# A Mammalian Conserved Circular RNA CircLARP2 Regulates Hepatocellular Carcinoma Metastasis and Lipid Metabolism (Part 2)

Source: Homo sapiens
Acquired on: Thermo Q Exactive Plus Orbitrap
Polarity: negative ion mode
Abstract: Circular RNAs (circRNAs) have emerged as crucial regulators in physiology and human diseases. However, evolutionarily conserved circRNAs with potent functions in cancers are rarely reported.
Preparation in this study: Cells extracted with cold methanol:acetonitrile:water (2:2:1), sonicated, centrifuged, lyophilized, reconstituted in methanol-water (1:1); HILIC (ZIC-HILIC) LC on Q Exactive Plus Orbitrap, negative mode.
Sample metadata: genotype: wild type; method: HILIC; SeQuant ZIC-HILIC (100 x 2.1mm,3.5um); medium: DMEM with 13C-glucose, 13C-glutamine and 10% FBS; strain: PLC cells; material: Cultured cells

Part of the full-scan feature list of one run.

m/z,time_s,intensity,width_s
784.829,672,1.7e5,15
116.921,673,1.1e6,4
868.729,674,1.7e5,3
862.709,674,2.9e5,3
856.689,674,2.3e5,4
866.722,675,2.1e5,3
793.863,677,1.7e5,9
116.921,677,1.0e6,7
129.976,677,8.6e5,9
132.868,677,7.1e5,11
863.566,677,5.4e5,29
288.953,677,3.8e5,27
522.914,677,2.4e5,14
136.863,677,2.3e5,2
866.576,677,2.1e5,24
453.926,680,7.1e5,36
521.913,680,6.7e5,18
560.902,680,3.4e5,12
605.888,680,3.0e5,18
865.572,680,1.7e5,26
217.952,683,1.7e5,4
859.691,683,7.5e5,3
148.061,683,5.8e5,13
391.288,683,2.6e5,7
995.666,683,2.1e5,3
927.679,684,4.2e5,3
132.868,690,7.9e5,10
129.976,691,8.2e5,9
362.938,691,1.7e5,8
129.976,694,1.0e6,8
116.921,694,9.8e5,22
131.944,694,7.3e5,13
102.938,694,2.9e5,20
117.919,694,2.7e5,15
110.976,694,2.0e5,39
200.859,694,1.9e5,18
470.881,698,4.1e5,23
102.932,698,1.1e6,5
466.307,698,7.6e5,15
132.868,698,6.3e5,4
534.295,698,2.4e5,12
430.925,698,1.7e5,14
284.877,698,1.7e5,21
215.921,698,1.6e5,12
533.292,701,7.4e5,14
402.894,701,5.2e5,52
601.279,701,2.7e5,8
669.267,701,2.7e5,10
102.932,702,1.1e6,6
105.046,702,1.7e5,17
116.921,704,8.6e5,3
223.798,705,1.8e5,1
132.868,706,5.6e5,2
116.921,707,8.6e5,2
708.683,708,2.7e5,3
102.932,708,9.3e5,4
694.636,708,3.2e5,3
700.657,708,2.5e5,3
712.696,708,2.4e5,3
698.650,708,1.9e5,4
706.676,708,1.9e5,4
105.046,713,1.6e5,8
139.007,713,1.6e5,13
117.919,713,2.6e5,21
102.957,713,1.1e6,7
129.976,713,1.0e6,18
116.921,713,8.7e5,6
132.868,713,6.7e5,9
104.954,713,5.4e5,40
197.963,713,3.7e5,39
333.938,716,7.9e5,40
116.921,716,7.6e5,5
538.868,716,3.7e5,60
889.581,716,1.7e5,5
296.890,717,3.8e5,10
809.850,717,1.9e5,4
929.838,717,1.7e5,7
114.990,717,2.4e5,66
159.894,717,4.4e5,12
364.877,717,1.8e5,23
511.884,718,1.6e5,4
102.932,721,7.4e5,1
116.921,722,9.6e5,3
444.890,722,6.6e5,45
605.888,722,5.0e5,50
725.876,722,4.7e5,9
181.976,722,3.3e5,50
606.856,722,2.8e5,51
506.930,722,2.1e5,3
696.877,722,2.0e5,24
560.902,722,4.6e5,42
102.957,723,1.1e6,1
129.976,723,1.1e6,6
102.932,723,1.1e6,6
116.921,723,7.9e5,2
172.941,723,2.0e5,23
674.844,724,2.2e5,18
318.952,725,4.3e5,39
386.940,727,3.4e5,61
658.889,727,2.4e5,44
